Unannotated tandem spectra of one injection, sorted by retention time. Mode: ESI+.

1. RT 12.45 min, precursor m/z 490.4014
1) [242.2836,999]
2) [487.3203,925]
3) [270.3205,864]
4) [226.9494,827]
5) [350.7214,789]
6) [286.0464,642]
7) [379.7885,592]
8) [478.4182,592]
9) [423.1933,580]
10) [319.1319,567]
11) [487.3920,567]
12) [446.6568,555]
13) [455.4139,555]
14) [227.9122,543]
15) [367.9068,543]
16) [447.9152,543]
17) [454.2892,543]
18) [144.0741,531]

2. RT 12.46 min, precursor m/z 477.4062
1) [441.2686,999]
2) [475.7971,544]
3) [107.9731,494]
4) [435.0285,485]
5) [66.0303,455]
6) [135.0012,455]
7) [127.1506,435]
8) [433.3432,435]
9) [226.9578,426]
10) [474.2313,426]
11) [253.1790,405]
12) [419.3578,396]
13) [120.9822,376]
14) [237.2198,376]
15) [256.2662,366]
16) [356.9993,356]
17) [406.2336,356]
18) [474.3396,356]

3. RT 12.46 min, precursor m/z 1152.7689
1) [494.5620,999]
2) [490.4566,881]
3) [685.4325,596]
4) [495.5694,411]
5) [686.4367,295]
6) [226.9516,241]
7) [491.4555,226]
8) [492.4608,177]
9) [401.9288,94]
10) [687.4392,89]
11) [1013.8162,89]
12) [252.8719,86]
13) [923.0690,82]
14) [496.5657,77]
15) [879.2700,75]
16) [430.9152,72]
17) [492.3118,72]
18) [300.9544,71]

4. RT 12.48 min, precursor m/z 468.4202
1) [450.4697,999]
2) [466.5336,766]
3) [451.4715,589]
4) [433.4431,165]
5) [434.4438,128]
6) [184.1664,120]
7) [149.1314,111]
8) [129.9874,104]
9) [226.9506,101]
10) [450.4232,99]
11) [383.2804,83]
12) [296.3297,82]
13) [153.1689,79]
14) [115.0314,76]
15) [214.2527,76]
16) [171.1655,73]
17) [297.3034,71]
18) [265.9649,70]

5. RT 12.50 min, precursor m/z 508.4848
1) [284.2984,999]
2) [441.2978,964]
3) [437.2369,833]
4) [226.9502,797]
5) [158.9665,749]
6) [438.2403,726]
7) [215.0896,666]
8) [256.2591,666]
9) [506.5642,642]
10) [272.7984,607]
11) [236.8713,595]
12) [301.2144,571]
13) [442.1567,571]
14) [375.2118,559]
15) [270.3156,547]
16) [381.1999,535]
17) [505.4425,535]
18) [506.4015,535]

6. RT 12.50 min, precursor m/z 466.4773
1) [450.4658,999]
2) [451.4631,292]
3) [265.9643,280]
4) [433.4410,261]
5) [463.2764,181]
6) [463.7835,179]
7) [226.9508,160]
8) [158.9607,141]
9) [197.9818,124]
10) [326.8870,96]
11) [242.2475,92]
12) [464.2726,88]
13) [129.9852,87]
14) [310.3245,87]
15) [338.3338,87]
16) [463.3127,87]
17) [98.0294,83]
18) [160.9675,83]

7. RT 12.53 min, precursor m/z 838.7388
1) [226.9248,999]
2) [362.8830,896]
3) [702.7805,815]
4) [566.8234,587]
5) [430.8633,500]
6) [838.7335,484]
7) [703.7886,277]
8) [498.8391,268]
9) [294.9043,221]
10) [770.7515,221]
11) [634.7975,204]
12) [158.9435,156]
13) [771.3954,154]
14) [364.9381,152]
15) [363.8759,148]
16) [799.4395,146]
17) [173.0571,144]
18) [385.1827,131]

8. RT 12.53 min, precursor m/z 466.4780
1) [466.4782,999]
2) [265.9294,157]
3) [450.4117,146]
4) [226.9246,106]
5) [463.7157,104]
6) [158.9447,82]
7) [463.2389,72]
8) [109.0904,57]
9) [464.7270,57]
10) [122.0933,53]
11) [425.2418,53]
12) [464.1536,52]
13) [399.2015,50]
14) [127.1334,49]
15) [242.2535,47]
16) [243.2709,46]
17) [464.2384,46]
18) [382.0780,44]

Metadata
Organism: Cyanobacteria
Acquired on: maXis
Preparation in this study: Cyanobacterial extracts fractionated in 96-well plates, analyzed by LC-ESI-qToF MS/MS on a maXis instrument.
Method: LC-ESI-qToF MS/MS, maXis
Dataset: Cyanobacteria
